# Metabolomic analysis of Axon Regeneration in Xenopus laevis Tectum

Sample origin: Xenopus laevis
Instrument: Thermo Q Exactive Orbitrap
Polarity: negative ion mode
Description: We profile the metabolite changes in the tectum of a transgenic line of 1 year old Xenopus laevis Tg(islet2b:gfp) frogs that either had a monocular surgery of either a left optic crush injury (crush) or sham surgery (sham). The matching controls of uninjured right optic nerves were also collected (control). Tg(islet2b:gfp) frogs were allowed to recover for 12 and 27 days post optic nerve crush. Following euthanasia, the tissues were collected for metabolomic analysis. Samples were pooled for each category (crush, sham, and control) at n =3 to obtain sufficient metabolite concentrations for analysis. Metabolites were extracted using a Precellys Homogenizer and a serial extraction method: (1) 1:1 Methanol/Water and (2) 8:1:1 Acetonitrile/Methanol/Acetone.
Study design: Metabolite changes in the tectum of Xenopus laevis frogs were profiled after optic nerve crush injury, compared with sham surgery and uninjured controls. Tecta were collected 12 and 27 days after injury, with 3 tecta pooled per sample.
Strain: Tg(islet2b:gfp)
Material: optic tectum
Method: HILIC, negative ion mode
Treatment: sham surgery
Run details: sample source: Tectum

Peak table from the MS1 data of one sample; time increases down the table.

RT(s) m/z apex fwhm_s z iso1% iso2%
319 144.991 2.7e4 4 - - -
319 146.045 2.7e4 4 - - -
319 286.854 2.6e4 4 - - -
319 252.109 2.6e4 3 - - -
319 231.932 2.6e4 4 - - -
319 130.963 2.5e4 5 - - -
319 121.028 2.5e4 4 - - -
319 280.909 2.4e4 4 - - -
319 345.184 2.3e4 3 - - -
319 136.107 2.3e4 4 - - -
319 299.974 2.3e4 5 - - -
319 182.988 2.3e4 4 - - -
319 265.989 2.2e4 4 - - -
319 87.714 1.9e4 4 - - -
319 165.022 1.8e4 4 - - -
319 287.152 1.8e4 4 - - -
319 162.902 1.8e4 4 - - -
319 358.852 1.7e4 4 - - -
319 297.959 1.7e4 4 - - -
319 265.148 1.6e4 5 - - -
319 288.851 1.6e4 5 - - -
319 181.902 1.5e4 5 - - -
319 161.045 1.5e4 4 - - -
319 294.983 1.5e4 4 - - -
319 105.959 1.5e4 5 - - -
319 250.093 1.5e4 7 - - -
319 149.045 1.4e4 6 - - -
319 382.164 1.3e4 15 - - -
319 293.176 1.3e4 5 - - -
319 188.915 1.3e4 6 - - -
319 276.825 1.2e4 4 - - -
319 234.062 1.2e4 8 - - -
319 239.077 1.1e4 5 - - -
319 150.941 1.1e4 7 - - -
319 354.841 1.0e4 3 - - -
319 153.991 1.0e4 5 - - -
319 193.926 1.0e4 8 - - -
319 228.064 1.0e4 9 - - -
319 103.919 9.2e3 12 - - -
319 226.049 9.0e3 12 - - -
